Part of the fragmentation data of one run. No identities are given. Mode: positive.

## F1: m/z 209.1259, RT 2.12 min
89.0395 -- 2
92.0482 -- 1
106.0634 -- 2
107.0478 -- 2
108.0675 -- 1
116.0482 -- 15
117.0518 -- 2
119.0513 -- 1
121.0284 -- 1
134.0595 -- 12
135.0625 -- 1
138.0548 -- 1
144.0436 -- 34
145.0458 -- 7
148.0388 -- 4
162.0542 -- 100
163.0578 -- 9
163.1231 -- 1
164.0592 -- 1
166.0485 -- 1
191.1141 -- 2
209.1267 -- 1

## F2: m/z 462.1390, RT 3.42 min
121.0633 -- 2
146.0581 -- 2
149.0568 -- 2
151.0407 -- 2
167.0675 -- 2
227.0363 -- 3
241.1022 -- 12
243.1162 -- 2
245.0416 -- 2
245.0763 -- 3
245.1182 -- 2
246.0564 -- 2
249.1184 -- 2
275.0818 -- 2
300.0865 -- 100
301.0884 -- 17
302.0887 -- 2
401.2405 -- 2
442.2631 -- 2
459.2177 -- 6
460.2222 -- 4
460.2797 -- 2

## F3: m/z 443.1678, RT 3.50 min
133.0993 -- 10
138.1276 -- 10
148.1077 -- 10
149.0925 -- 8
161.0870 -- 11
163.1081 -- 10
171.0796 -- 9
192.1377 -- 8
211.0729 -- 12
229.1341 -- 9
231.1379 -- 9
237.1092 -- 11
249.1120 -- 43
250.1160 -- 13
251.1164 -- 31
397.2847 -- 10
425.2645 -- 9
440.1733 -- 9
440.2622 -- 11
441.2080 -- 18
441.2473 -- 21
443.1675 -- 100

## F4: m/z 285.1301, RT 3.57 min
93.0696 -- 16
99.0448 -- 11
105.0702 -- 10
107.0477 -- 8
107.0853 -- 14
109.0652 -- 9
119.0853 -- 7
121.0977 -- 9
123.0814 -- 8
125.0945 -- 7
129.0725 -- 7
133.0668 -- 8
133.1023 -- 11
145.1007 -- 11
149.0976 -- 8
173.0976 -- 8
181.0965 -- 8
187.1109 -- 7
219.1483 -- 9
227.0566 -- 9
265.1883 -- 9
285.1301 -- 100

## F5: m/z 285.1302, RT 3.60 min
81.0678 -- 9
97.0636 -- 8
105.0694 -- 15
107.0481 -- 7
109.0671 -- 8
111.0822 -- 8
119.0843 -- 8
121.1018 -- 8
123.0804 -- 7
125.0589 -- 11
131.0832 -- 10
133.0990 -- 8
135.0803 -- 8
135.1154 -- 15
143.0837 -- 11
144.0872 -- 8
147.1158 -- 10
149.0960 -- 7
159.1160 -- 14
209.1150 -- 8
267.1500 -- 13
285.1292 -- 100

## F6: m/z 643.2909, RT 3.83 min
211.0743 -- 100
212.0786 -- 11
225.0906 -- 17
237.0903 -- 9
251.1072 -- 14
253.0843 -- 35
254.0893 -- 5
261.1263 -- 10
265.1576 -- 7
269.1167 -- 14
275.1066 -- 8
279.1367 -- 35
280.1420 -- 7
293.1153 -- 10
295.0976 -- 5
297.1508 -- 11
311.1272 -- 65
311.1609 -- 7
312.1303 -- 16
334.1324 -- 16
367.2082 -- 6
369.2243 -- 11

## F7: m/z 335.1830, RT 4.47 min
105.0702 -- 11
107.0859 -- 19
119.0836 -- 19
121.0639 -- 10
131.0849 -- 11
133.0998 -- 14
137.0603 -- 10
145.0998 -- 13
147.0786 -- 10
147.1143 -- 11
149.0934 -- 11
159.1168 -- 15
161.0961 -- 10
173.1313 -- 15
199.1471 -- 11
271.2015 -- 13
318.2422 -- 11
319.2367 -- 12
320.2578 -- 15
321.2592 -- 12
333.2027 -- 13
335.1807 -- 100

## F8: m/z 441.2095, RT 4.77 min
121.0991 -- 5
125.0949 -- 5
148.0033 -- 11
151.1109 -- 5
159.1174 -- 5
266.1897 -- 5
294.1852 -- 11
295.1900 -- 5
308.1989 -- 6
380.2236 -- 11
381.2288 -- 7
382.2325 -- 4
396.2549 -- 99
397.2553 -- 33
398.2484 -- 5
423.2503 -- 5
426.2607 -- 8
438.2838 -- 7
438.3134 -- 5
439.2266 -- 6
439.2719 -- 12
441.2111 -- 100

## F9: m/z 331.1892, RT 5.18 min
93.0702 -- 34
95.0848 -- 40
107.0841 -- 41
109.1006 -- 79
119.0854 -- 32
121.1001 -- 42
131.0845 -- 36
133.0995 -- 42
145.0636 -- 38
145.1004 -- 33
147.0797 -- 52
149.0959 -- 34
159.0770 -- 28
187.1119 -- 41
213.1278 -- 45
227.1420 -- 52
241.1951 -- 29
251.1782 -- 38
269.1863 -- 45
287.1981 -- 100
315.1943 -- 29
331.1917 -- 73

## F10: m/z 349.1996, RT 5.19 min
93.0691 -- 32
107.0854 -- 33
131.0843 -- 36
133.1004 -- 33
135.1159 -- 42
141.1264 -- 39
145.0996 -- 40
147.1163 -- 44
159.1155 -- 36
173.1316 -- 52
175.1109 -- 43
183.1161 -- 30
187.0747 -- 58
187.1469 -- 74
197.1315 -- 30
199.1467 -- 30
267.1721 -- 39
277.2160 -- 34
285.1842 -- 100
295.2241 -- 32
315.1576 -- 34
349.1962 -- 89

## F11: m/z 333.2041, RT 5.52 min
93.0693 -- 15
105.0681 -- 15
107.0847 -- 30
109.1003 -- 17
119.0856 -- 15
121.0999 -- 33
133.0997 -- 28
145.0995 -- 19
147.1156 -- 31
157.0999 -- 20
159.1171 -- 20
163.0736 -- 24
171.1156 -- 17
197.1307 -- 17
203.1042 -- 17
253.1947 -- 22
271.2050 -- 26
287.1975 -- 14
315.1932 -- 19
316.2638 -- 30
331.1909 -- 19
333.2021 -- 100

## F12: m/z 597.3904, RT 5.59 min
133.0992 -- 10
267.1231 -- 10
283.1117 -- 11
299.2001 -- 27
300.2035 -- 9
309.2404 -- 14
335.2188 -- 17
337.2145 -- 10
339.2307 -- 27
351.2170 -- 10
409.2592 -- 12
467.2939 -- 9
469.3099 -- 100
470.3144 -- 37
471.3162 -- 13
579.3455 -- 12
594.3240 -- 11
594.3903 -- 17
594.4660 -- 14
595.3455 -- 81
595.4331 -- 9
595.4646 -- 10

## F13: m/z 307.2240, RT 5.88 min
81.0692 -- 6
93.0703 -- 13
95.0860 -- 7
105.0677 -- 12
107.0831 -- 16
109.1019 -- 7
117.0696 -- 6
119.0845 -- 11
123.0805 -- 7
133.0998 -- 10
147.0780 -- 6
147.1137 -- 8
157.0990 -- 7
159.1147 -- 9
164.1050 -- 9
192.1338 -- 7
195.1104 -- 7
288.1970 -- 8
290.2098 -- 10
305.1580 -- 10
305.2084 -- 15
307.2240 -- 100

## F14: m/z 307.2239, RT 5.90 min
79.0538 -- 13
91.0541 -- 14
93.0689 -- 11
95.0850 -- 15
105.0693 -- 7
107.0832 -- 7
109.0991 -- 15
119.0834 -- 11
123.0788 -- 10
133.0994 -- 9
135.0793 -- 13
135.1160 -- 7
151.1092 -- 9
159.1166 -- 14
164.1444 -- 8
166.1212 -- 12
192.1393 -- 8
193.1246 -- 9
290.2113 -- 10
305.1572 -- 15
305.2112 -- 14
307.2234 -- 100

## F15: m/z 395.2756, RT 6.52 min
121.0627 -- 5
131.0820 -- 6
133.0981 -- 5
135.0800 -- 6
145.0988 -- 8
147.1152 -- 9
151.1158 -- 5
159.1129 -- 8
167.1072 -- 6
179.0317 -- 5
207.0970 -- 6
236.1702 -- 5
253.1915 -- 5
289.1378 -- 6
332.2974 -- 7
335.1815 -- 6
360.2881 -- 5
378.2816 -- 6
393.2148 -- 10
393.2675 -- 10
393.3063 -- 6
395.2762 -- 100

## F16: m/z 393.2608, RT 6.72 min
95.0859 -- 4
105.0706 -- 5
121.1006 -- 6
123.1188 -- 6
133.1003 -- 6
135.1159 -- 5
151.0756 -- 4
195.0991 -- 4
219.0990 -- 4
223.0888 -- 6
249.1495 -- 3
251.1211 -- 4
305.2046 -- 3
333.2045 -- 4
335.1607 -- 4
372.2903 -- 8
373.2917 -- 4
374.2711 -- 4
391.2079 -- 7
391.2419 -- 5
391.3005 -- 6
393.2602 -- 100

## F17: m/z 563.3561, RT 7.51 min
123.0413 -- 5
149.0923 -- 2
165.0857 -- 2
181.0846 -- 2
191.0988 -- 2
193.0853 -- 2
193.1182 -- 2
197.0775 -- 2
207.1001 -- 3
207.1387 -- 2
209.0767 -- 3
211.0921 -- 3
219.1352 -- 2
237.1062 -- 2
249.1488 -- 3
253.1033 -- 3
267.1190 -- 4
319.2281 -- 9
320.2187 -- 2
375.2520 -- 3
561.3366 -- 18
563.3558 -- 100

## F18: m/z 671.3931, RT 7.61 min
123.0413 -- 6
317.2099 -- 4
321.1825 -- 7
335.2191 -- 6
337.1764 -- 20
337.2326 -- 7
338.1805 -- 5
339.1925 -- 30
340.1979 -- 11
347.1958 -- 8
353.1703 -- 4
353.2288 -- 4
355.1862 -- 16
357.2021 -- 58
358.2068 -- 12
371.1810 -- 6
373.1974 -- 8
375.2124 -- 4
668.4360 -- 9
669.3765 -- 27
669.4315 -- 25
671.3928 -- 100

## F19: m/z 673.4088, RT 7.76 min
121.0996 -- 6
123.0399 -- 6
317.2083 -- 6
321.1809 -- 13
321.2386 -- 11
333.1968 -- 6
337.1770 -- 19
337.2307 -- 6
339.1932 -- 30
340.1971 -- 7
341.2057 -- 10
355.1859 -- 17
356.1919 -- 9
357.2012 -- 37
358.2043 -- 11
371.1863 -- 9
373.1948 -- 18
670.3734 -- 6
670.4348 -- 12
671.3962 -- 34
671.4482 -- 55
673.4087 -- 100

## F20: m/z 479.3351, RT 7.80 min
81.0682 -- 3
95.0856 -- 4
107.0857 -- 3
121.1030 -- 4
123.0412 -- 6
123.0780 -- 12
133.1023 -- 3
167.0678 -- 10
173.1300 -- 4
193.0821 -- 3
221.1137 -- 100
222.1178 -- 9
237.1116 -- 5
249.1448 -- 4
319.2223 -- 8
321.2450 -- 5
337.1793 -- 16
337.2342 -- 5
460.3417 -- 9
461.3461 -- 5
476.3372 -- 8
477.3188 -- 18

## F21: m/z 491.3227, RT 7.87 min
109.0994 -- 5
119.0852 -- 5
123.0410 -- 11
133.1013 -- 6
135.1168 -- 5
191.1008 -- 5
193.0828 -- 8
193.1196 -- 14
209.0755 -- 7
211.0925 -- 100
212.0960 -- 6
237.1072 -- 5
255.1200 -- 5
321.1833 -- 7
321.2414 -- 8
337.1768 -- 7
339.1901 -- 5
401.3376 -- 5
488.3415 -- 7
489.3063 -- 13
489.3555 -- 23
491.3250 -- 33

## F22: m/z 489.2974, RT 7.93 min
123.0396 -- 5
147.1185 -- 3
149.0962 -- 4
149.1287 -- 3
181.0823 -- 5
187.1086 -- 4
195.0981 -- 5
197.0760 -- 8
209.0789 -- 5
211.0931 -- 29
255.1197 -- 5
317.2094 -- 3
321.2436 -- 7
335.2202 -- 6
337.1776 -- 79
337.2343 -- 13
338.1838 -- 14
339.1915 -- 5
474.3593 -- 9
486.3208 -- 4
487.3392 -- 36
489.2984 -- 100

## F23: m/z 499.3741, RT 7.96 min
107.0851 -- 1
121.0609 -- 1
123.0407 -- 3
137.0545 -- 1
158.9622 -- 1
165.0527 -- 1
176.1161 -- 1
181.0813 -- 2
193.0825 -- 1
197.0813 -- 1
221.1117 -- 1
237.1077 -- 2
251.1237 -- 1
253.1018 -- 1
291.1894 -- 1
295.1543 -- 2
409.3023 -- 2
410.3050 -- 1
496.3392 -- 2
497.2816 -- 2
497.3589 -- 52
499.3745 -- 100

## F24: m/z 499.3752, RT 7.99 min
121.0993 -- 1
123.0420 -- 2
123.1137 -- 1
135.1153 -- 1
175.1461 -- 1
181.0815 -- 2
195.0957 -- 2
197.0781 -- 1
207.0986 -- 1
209.0768 -- 2
223.0943 -- 1
237.1082 -- 1
255.1180 -- 1
295.1514 -- 1
311.1436 -- 1
341.2501 -- 1
397.3103 -- 1
409.2991 -- 2
496.3449 -- 2
497.2326 -- 1
497.3593 -- 50
499.3745 -- 100

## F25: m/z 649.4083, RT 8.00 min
181.0824 -- 13
195.0972 -- 19
221.1145 -- 31
251.1242 -- 15
281.1353 -- 12
315.1923 -- 11
317.2086 -- 13
319.2214 -- 13
321.1819 -- 10
333.2028 -- 15
335.2178 -- 62
336.2207 -- 16
337.1764 -- 43
339.1902 -- 12
349.1945 -- 12
351.2119 -- 17
353.2271 -- 18
355.1889 -- 18
371.2535 -- 11
646.4382 -- 21
647.4457 -- 77
649.4070 -- 100

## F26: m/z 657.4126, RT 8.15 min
137.0572 -- 7
209.0802 -- 8
315.1962 -- 8
321.1820 -- 67
321.2384 -- 12
322.1875 -- 15
323.1982 -- 9
335.2136 -- 9
337.1766 -- 77
338.1765 -- 20
339.1921 -- 100
340.1971 -- 23
341.2040 -- 14
355.1860 -- 18
356.1883 -- 7
357.2003 -- 32
358.2035 -- 10
359.2175 -- 10
654.4427 -- 17
655.4047 -- 28
655.4515 -- 38
657.4136 -- 59

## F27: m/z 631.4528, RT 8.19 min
123.0419 -- 13
173.1306 -- 14
187.1113 -- 20
195.0973 -- 10
237.1060 -- 12
269.1910 -- 11
301.2190 -- 8
315.1933 -- 44
316.1964 -- 15
317.2079 -- 24
319.2241 -- 17
320.2309 -- 8
321.2409 -- 15
329.1622 -- 9
333.2040 -- 26
335.2184 -- 75
336.2218 -- 12
353.2291 -- 8
615.4606 -- 8
628.4240 -- 14
629.4351 -- 76
631.4533 -- 100

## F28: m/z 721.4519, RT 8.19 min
123.0405 -- 11
137.0541 -- 7
181.0832 -- 9
195.0981 -- 8
197.0775 -- 17
209.0773 -- 9
211.0932 -- 12
223.0947 -- 12
227.1300 -- 7
255.1197 -- 16
317.2114 -- 7
319.2216 -- 9
357.2005 -- 8
423.1925 -- 9
424.2073 -- 7
547.3538 -- 11
718.3773 -- 7
718.4337 -- 12
718.5096 -- 13
719.4581 -- 44
719.5171 -- 27
721.4555 -- 100

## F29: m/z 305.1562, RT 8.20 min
94.0640 -- 6
95.0510 -- 5
249.1071 -- 5
303.1458 -- 5
305.1552 -- 100

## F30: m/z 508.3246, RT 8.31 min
84.0446 -- 3
123.0421 -- 3
137.0560 -- 3
193.0835 -- 3
195.0962 -- 3
197.0805 -- 3
209.0781 -- 3
264.2684 -- 51
265.2563 -- 11
282.2783 -- 7
306.2802 -- 19
307.2817 -- 5
324.2896 -- 8
366.2986 -- 7
388.2809 -- 21
389.2880 -- 6
426.3192 -- 11
448.3020 -- 100
449.3056 -- 24
450.3098 -- 3
505.3535 -- 3
508.3249 -- 70

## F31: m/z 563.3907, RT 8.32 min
123.0408 -- 5
124.0486 -- 7
137.0547 -- 3
165.0877 -- 23
166.0932 -- 2
179.0674 -- 2
197.0795 -- 3
207.0986 -- 19
207.1347 -- 100
208.1015 -- 3
208.1376 -- 13
221.1154 -- 3
249.1453 -- 13
251.1247 -- 19
252.1305 -- 2
266.1480 -- 4
267.1561 -- 14
337.2315 -- 3
365.2630 -- 3
560.4091 -- 2
561.3807 -- 5
563.3960 -- 8

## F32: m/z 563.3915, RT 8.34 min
123.0417 -- 3
124.0487 -- 7
165.0882 -- 21
166.0918 -- 3
207.0984 -- 23
207.1350 -- 100
208.1029 -- 3
208.1381 -- 13
221.1138 -- 3
249.1455 -- 11
251.1247 -- 23
252.1281 -- 3
266.1492 -- 4
267.1551 -- 17
268.1579 -- 4
337.2349 -- 5
365.2655 -- 2
560.1322 -- 3
560.4096 -- 2
561.1269 -- 2
561.3792 -- 7
563.3883 -- 7

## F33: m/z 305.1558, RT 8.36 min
251.0869 -- 5
305.1563 -- 100

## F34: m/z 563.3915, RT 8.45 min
97.1008 -- 2
109.1005 -- 2
121.0994 -- 2
123.0409 -- 2
124.0483 -- 4
135.1166 -- 2
165.0872 -- 18
207.0990 -- 22
207.1345 -- 100
208.1025 -- 2
208.1376 -- 12
247.2402 -- 4
249.1446 -- 12
251.1246 -- 23
252.1270 -- 3
265.2505 -- 6
266.1476 -- 3
267.1560 -- 16
268.1585 -- 2
337.2322 -- 3
561.3804 -- 3
563.3900 -- 5

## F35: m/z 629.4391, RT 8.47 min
123.0407 -- 10
137.0567 -- 7
173.1319 -- 9
181.0837 -- 9
195.0971 -- 9
209.0765 -- 10
237.1088 -- 10
251.1241 -- 6
313.2044 -- 8
315.1926 -- 9
317.2107 -- 13
319.2211 -- 13
321.2415 -- 8
327.2262 -- 21
330.2059 -- 7
331.1869 -- 12
333.2034 -- 17
335.2197 -- 86
336.2216 -- 13
337.2307 -- 6
627.4241 -- 24
629.4366 -- 100

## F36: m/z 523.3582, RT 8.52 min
123.0417 -- 3
137.0548 -- 2
209.0811 -- 3
211.0916 -- 4
235.1305 -- 3
237.1082 -- 3
247.2398 -- 2
264.2687 -- 12
265.2645 -- 3
306.2765 -- 4
324.2872 -- 2
337.1750 -- 2
339.2876 -- 3
388.2843 -- 2
402.2980 -- 3
440.3366 -- 4
448.3021 -- 5
462.3173 -- 22
463.3187 -- 7
521.3417 -- 8
521.3793 -- 5
523.3594 -- 100

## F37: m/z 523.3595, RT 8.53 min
123.0398 -- 4
135.1181 -- 3
137.0574 -- 4
171.1003 -- 4
223.0926 -- 4
227.1273 -- 4
264.2675 -- 30
265.2559 -- 9
282.2769 -- 4
306.2801 -- 11
307.2800 -- 4
324.2897 -- 9
339.2853 -- 6
388.2794 -- 5
402.2961 -- 7
440.3356 -- 5
448.3030 -- 12
449.3042 -- 3
462.3177 -- 52
463.3210 -- 17
521.3749 -- 10
523.3584 -- 100

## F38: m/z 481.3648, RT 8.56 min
107.0847 -- 1
109.1002 -- 1
123.0391 -- 2
125.0937 -- 1
155.1049 -- 2
165.0876 -- 1
179.0655 -- 1
181.0834 -- 2
191.1018 -- 3
193.0824 -- 1
195.0981 -- 1
209.0758 -- 1
223.0941 -- 1
228.2321 -- 1
237.1095 -- 1
251.1240 -- 1
256.2576 -- 2
283.2592 -- 2
291.1935 -- 1
295.1473 -- 2
479.2562 -- 1
481.3639 -- 100

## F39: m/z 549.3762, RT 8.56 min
123.0406 -- 3
137.0559 -- 1
179.0649 -- 1
179.1059 -- 2
181.0822 -- 2
183.0614 -- 1
195.1002 -- 1
197.0825 -- 2
207.0966 -- 2
207.1373 -- 1
209.0754 -- 3
211.0933 -- 17
212.0959 -- 2
251.1232 -- 1
267.1187 -- 6
271.1132 -- 1
339.2898 -- 8
340.2885 -- 2
546.3693 -- 4
547.2779 -- 1
547.3596 -- 32
549.3746 -- 100

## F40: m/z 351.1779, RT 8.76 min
123.0424 -- 9
163.0728 -- 12
193.0854 -- 5
205.1145 -- 5
207.0949 -- 5
209.0757 -- 7
219.0973 -- 5
235.1324 -- 5
265.1040 -- 4
277.1406 -- 7
291.1562 -- 12
293.1328 -- 10
294.1438 -- 5
295.1481 -- 6
349.1822 -- 100
349.2379 -- 6
351.1783 -- 15

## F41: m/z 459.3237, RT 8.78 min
121.0617 -- 5
123.0413 -- 17
137.0577 -- 12
163.1446 -- 3
179.0661 -- 7
181.0824 -- 10
183.0602 -- 3
184.8858 -- 8
187.1462 -- 3
195.0967 -- 4
197.0776 -- 5
213.1609 -- 3
221.1124 -- 4
237.1089 -- 6
237.1467 -- 5
253.1388 -- 7
255.1177 -- 10
269.1374 -- 8
329.1537 -- 3
457.2519 -- 3
457.3177 -- 5
459.3231 -- 100

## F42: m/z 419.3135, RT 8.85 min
97.0666 -- 18
123.0402 -- 24
153.0520 -- 28
183.0602 -- 21
191.0689 -- 21
193.0874 -- 19
197.0796 -- 44
237.1042 -- 36
249.1776 -- 22
255.1164 -- 21
269.1345 -- 26
363.1750 -- 18
400.3539 -- 24
402.3394 -- 100
403.3396 -- 42
404.3334 -- 19
417.2398 -- 29
417.2976 -- 33
417.3286 -- 35
419.3124 -- 37

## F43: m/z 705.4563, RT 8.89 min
123.0406 -- 4
137.0576 -- 5
181.0821 -- 4
195.0957 -- 4
197.0780 -- 7
209.0780 -- 5
211.0949 -- 5
226.9495 -- 7
227.1271 -- 3
239.0896 -- 3
255.1198 -- 4
329.1569 -- 4
423.1940 -- 8
424.2061 -- 3
517.3475 -- 8
531.3682 -- 6
532.3697 -- 3
702.4210 -- 3
702.5038 -- 4
703.4569 -- 8
703.4912 -- 9
705.4548 -- 100

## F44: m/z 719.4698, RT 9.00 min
123.0410 -- 2
137.0584 -- 2
171.1040 -- 2
197.0771 -- 2
207.0961 -- 1
209.0774 -- 2
211.0932 -- 8
223.0968 -- 1
227.1262 -- 2
239.1247 -- 1
255.1203 -- 1
415.2311 -- 1
437.2163 -- 8
438.2164 -- 1
509.3843 -- 2
510.3894 -- 1
531.3687 -- 14
532.3683 -- 4
533.3796 -- 1
717.4634 -- 3
717.5309 -- 2
719.4699 -- 100

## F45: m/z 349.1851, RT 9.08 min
123.0387 -- 4
123.0800 -- 5
193.0833 -- 5
291.1558 -- 9
293.1347 -- 5
347.1732 -- 7
347.2279 -- 4
349.1825 -- 100

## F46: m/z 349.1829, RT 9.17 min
123.0401 -- 4
193.0826 -- 5
235.1294 -- 4
237.1071 -- 5
291.1231 -- 5
291.1564 -- 4
293.1331 -- 8
347.1751 -- 6
347.2514 -- 6
349.1833 -- 100

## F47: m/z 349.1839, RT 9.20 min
123.0395 -- 10
193.0806 -- 4
223.0972 -- 3
233.1113 -- 3
235.0895 -- 5
249.1442 -- 4
291.1596 -- 5
293.1335 -- 7
347.1818 -- 7
347.2178 -- 6
349.1830 -- 100

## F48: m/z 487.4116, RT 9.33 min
123.0405 -- 10
137.0566 -- 7
139.0739 -- 2
158.9628 -- 3
179.0668 -- 4
181.0822 -- 6
193.0806 -- 3
195.0965 -- 3
197.0754 -- 3
207.0986 -- 3
209.0782 -- 9
211.0909 -- 2
221.1130 -- 3
237.1105 -- 3
267.1165 -- 2
277.1454 -- 3
281.1445 -- 3
353.1891 -- 3
375.3210 -- 3
485.2623 -- 2
485.3938 -- 18
487.4105 -- 100

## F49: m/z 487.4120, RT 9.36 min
90.9750 -- 2
123.0407 -- 9
137.0561 -- 3
158.9649 -- 3
165.0510 -- 2
181.0827 -- 8
184.8865 -- 2
195.0980 -- 6
197.0767 -- 5
209.0754 -- 6
211.0936 -- 3
221.1143 -- 3
223.0944 -- 4
235.1279 -- 3
237.1060 -- 4
255.1195 -- 4
283.2621 -- 3
295.1530 -- 2
485.2283 -- 2
485.2665 -- 2
485.3978 -- 14
487.4124 -- 100

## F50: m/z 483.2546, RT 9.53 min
123.0407 -- 60
137.0565 -- 19
165.0516 -- 16
179.1054 -- 15
181.0832 -- 44
193.0799 -- 12
195.0984 -- 33
197.0760 -- 14
209.0768 -- 29
221.1128 -- 15
235.1290 -- 25
237.1107 -- 36
239.0859 -- 11
251.1233 -- 18
253.1019 -- 20
255.1160 -- 14
277.1400 -- 13
293.1348 -- 12
353.1897 -- 14
481.2615 -- 100
481.3617 -- 13
483.2549 -- 19

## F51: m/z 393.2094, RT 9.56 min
90.9755 -- 7
123.0415 -- 9
163.0740 -- 4
177.0860 -- 5
179.0642 -- 5
181.0826 -- 9
191.0661 -- 4
193.0798 -- 6
209.0759 -- 11
223.0907 -- 7
233.1126 -- 5
235.1305 -- 4
251.1232 -- 5
267.1190 -- 6
277.1463 -- 5
279.1523 -- 4
291.1583 -- 4
333.1693 -- 5
391.2004 -- 13
391.2446 -- 6
391.2811 -- 5
393.2104 -- 100

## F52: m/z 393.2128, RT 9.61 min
90.9763 -- 35
123.0392 -- 62
163.0707 -- 41
181.0837 -- 55
191.0657 -- 34
193.0821 -- 67
197.0789 -- 30
207.0984 -- 44
209.0783 -- 35
223.0925 -- 71
235.1277 -- 45
263.1215 -- 33
279.1541 -- 33
307.1559 -- 34
333.1677 -- 34
333.2038 -- 39
335.1808 -- 84
335.2184 -- 30
390.2505 -- 32
391.1974 -- 78
391.2469 -- 100
391.2882 -- 34

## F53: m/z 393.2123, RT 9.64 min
121.0627 -- 6
123.0425 -- 5
181.0848 -- 6
184.8904 -- 5
191.0664 -- 7
193.0837 -- 6
205.0844 -- 8
207.0985 -- 4
209.0779 -- 15
223.0901 -- 5
235.0952 -- 4
235.1264 -- 4
237.1126 -- 5
263.1557 -- 7
265.1059 -- 6
323.1480 -- 7
333.2010 -- 8
335.1815 -- 14
391.1708 -- 6
391.2051 -- 11
391.2411 -- 9
393.2081 -- 100

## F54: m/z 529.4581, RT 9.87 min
123.0415 -- 13
137.0543 -- 5
158.9621 -- 5
179.0672 -- 3
179.1032 -- 3
181.0821 -- 3
191.0264 -- 3
195.0970 -- 3
197.0772 -- 6
200.9509 -- 3
207.0966 -- 3
209.0789 -- 6
226.9503 -- 4
237.1097 -- 3
253.1038 -- 3
267.1198 -- 4
325.1633 -- 3
526.2896 -- 3
526.3358 -- 2
527.3914 -- 5
527.4432 -- 17
529.4568 -- 100

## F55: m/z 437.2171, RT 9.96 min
121.0605 -- 27
123.0408 -- 95
137.0568 -- 28
165.0506 -- 28
177.0875 -- 28
179.0670 -- 38
181.0828 -- 50
184.8879 -- 100
191.0644 -- 33
193.0829 -- 92
205.0832 -- 19
209.0769 -- 44
223.0966 -- 38
235.1272 -- 40
237.1097 -- 31
251.0859 -- 20
277.1357 -- 21
293.1327 -- 27
323.1468 -- 33
435.1962 -- 26
435.2251 -- 37
435.2590 -- 37

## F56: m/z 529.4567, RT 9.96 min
90.9752 -- 10
121.0618 -- 6
123.0402 -- 21
137.0552 -- 9
158.9628 -- 14
179.0664 -- 5
181.0823 -- 12
193.0826 -- 8
197.0775 -- 13
200.9517 -- 8
209.0770 -- 11
223.0931 -- 5
226.9498 -- 7
237.1086 -- 7
251.1257 -- 5
253.1008 -- 6
255.1163 -- 8
267.1200 -- 11
341.1543 -- 5
527.3380 -- 5
527.4424 -- 22
529.4584 -- 100

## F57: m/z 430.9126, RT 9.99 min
90.9765 -- 57
121.0625 -- 7
123.0406 -- 35
137.0563 -- 9
158.9628 -- 100
159.9671 -- 6
179.0650 -- 9
181.0834 -- 10
184.8888 -- 11
197.0777 -- 19
205.0806 -- 7
209.0766 -- 16
221.1111 -- 7
223.0916 -- 8
226.9506 -- 46
251.0855 -- 7
297.1294 -- 14
313.1600 -- 7
375.2172 -- 11
415.2881 -- 7
429.2645 -- 9
429.3071 -- 17

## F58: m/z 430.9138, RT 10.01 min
90.9759 -- 75
123.0404 -- 22
137.0568 -- 13
158.9630 -- 100
179.0683 -- 13
179.1036 -- 7
181.0822 -- 11
183.0609 -- 10
184.8884 -- 15
193.0831 -- 13
195.1012 -- 12
197.0784 -- 19
209.0773 -- 15
211.0952 -- 7
226.9498 -- 43
235.1300 -- 9
237.1093 -- 7
271.1133 -- 6
281.1316 -- 7
347.1773 -- 7
429.2241 -- 10
429.3019 -- 15

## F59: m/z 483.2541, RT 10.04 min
123.0409 -- 61
137.0552 -- 16
163.0724 -- 19
181.0833 -- 32
183.0614 -- 16
193.0827 -- 21
195.1007 -- 14
197.0780 -- 18
209.0792 -- 25
221.1110 -- 18
223.0935 -- 36
235.1301 -- 25
237.1077 -- 46
251.1229 -- 16
255.1186 -- 18
277.1395 -- 20
281.1346 -- 15
295.1499 -- 26
351.1739 -- 15
353.1946 -- 20
481.2595 -- 100
483.2513 -- 24

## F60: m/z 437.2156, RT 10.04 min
121.0610 -- 33
123.0406 -- 55
137.0558 -- 27
177.0880 -- 20
179.0655 -- 24
181.0829 -- 28
184.8875 -- 100
191.0715 -- 19
193.0822 -- 43
195.0990 -- 23
209.0780 -- 27
221.1145 -- 29
235.0903 -- 17
235.1307 -- 28
237.1081 -- 19
251.1258 -- 27
267.1182 -- 24
295.1496 -- 16
307.1511 -- 21
435.2083 -- 30
435.2692 -- 23
435.3080 -- 16

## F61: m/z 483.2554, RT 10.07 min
121.0608 -- 13
123.0410 -- 47
177.0880 -- 12
179.0669 -- 21
181.0828 -- 40
193.0833 -- 16
195.0979 -- 19
209.0772 -- 34
221.1129 -- 14
223.0925 -- 17
235.1293 -- 19
237.1053 -- 23
251.1239 -- 14
253.1027 -- 14
255.1170 -- 11
265.1057 -- 11
267.1196 -- 16
293.1374 -- 13
295.1487 -- 20
335.1865 -- 12
351.1896 -- 11
481.2587 -- 100

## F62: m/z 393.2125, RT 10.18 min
123.0393 -- 5
123.0814 -- 4
163.0711 -- 4
179.0671 -- 5
181.0845 -- 7
193.0835 -- 8
209.0787 -- 7
221.1112 -- 5
223.0961 -- 6
226.9482 -- 4
235.1310 -- 5
237.1060 -- 4
239.0877 -- 3
249.1086 -- 4
275.1620 -- 4
333.1620 -- 7
333.2093 -- 4
335.1838 -- 5
391.2013 -- 8
391.2377 -- 12
391.2736 -- 6
393.2079 -- 100

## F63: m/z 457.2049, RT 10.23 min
121.0612 -- 19
123.0409 -- 100
137.0554 -- 33
179.0645 -- 14
181.0825 -- 42
183.0630 -- 27
184.8863 -- 13
193.0822 -- 27
195.0976 -- 18
197.0796 -- 27
209.0761 -- 32
237.1087 -- 23
251.0943 -- 12
253.1069 -- 15
255.1212 -- 23
265.1032 -- 13
267.1169 -- 16
269.1335 -- 15
307.1501 -- 17
329.1558 -- 17
455.2209 -- 16
455.3278 -- 12

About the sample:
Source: Mus musculus
MS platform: maXis
Preparation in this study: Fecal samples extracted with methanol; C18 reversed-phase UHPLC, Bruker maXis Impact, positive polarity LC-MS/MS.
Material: feces
Extract: methanol
Method: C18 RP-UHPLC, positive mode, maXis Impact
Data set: SEED Mouse Fecal
MassIVE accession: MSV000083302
